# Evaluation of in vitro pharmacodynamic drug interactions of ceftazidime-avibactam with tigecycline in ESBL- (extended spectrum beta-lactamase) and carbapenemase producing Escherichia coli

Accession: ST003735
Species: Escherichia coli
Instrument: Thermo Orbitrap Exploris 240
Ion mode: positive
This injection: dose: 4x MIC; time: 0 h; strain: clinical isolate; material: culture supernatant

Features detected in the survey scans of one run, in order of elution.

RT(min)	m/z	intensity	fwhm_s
7.88	302.1707	1.8e6	5
7.88	778.4080	7.4e5	18
7.89	409.1713	8.7e5	6
7.89	384.2238	6.9e5	6
7.91	483.2920	5.6e6	9
7.91	428.2135	4.1e6	6
7.91	305.1340	6.4e5	11
7.91	398.1684	6.4e5	7
7.92	462.1978	1.4e6	6
7.92	260.1601	9.4e5	6
7.92	719.4172	7.4e5	6
7.92	213.1595	6.3e5	7
7.92	620.3490	5.7e5	7
7.94	72.0806	6.8e6	9
7.94	546.3127	1.4e6	6
7.94	143.1177	8.7e5	7
7.94	352.1534	5.6e5	14
7.95	150.0581	6.2e6	6
7.95	674.3495	6.1e5	12
7.97	253.1181	2.9e6	16
7.97	320.1812	1.0e6	7
7.97	378.1692	7.5e5	5
7.98	277.1179	2.3e6	6
7.98	879.4553	1.3e6	11
7.98	598.3300	9.6e5	11
7.98	265.1214	9.0e5	6
8.00	295.1285	5.5e6	5
8.00	357.2129	2.8e6	9
8.00	129.1021	2.4e6	4
8.00	424.2074	2.0e6	6
8.00	535.2504	2.0e6	6
8.00	290.1707	1.8e6	8
8.00	336.1584	1.6e6	6
8.00	434.1918	7.5e5	5
8.00	157.0970	6.7e5	5
8.02	104.0705	1.9e6	19
8.02	359.2002	1.9e6	9
8.02	254.1214	6.9e5	7
8.02	427.1276	6.5e5	4
8.02	571.2238	5.9e5	4
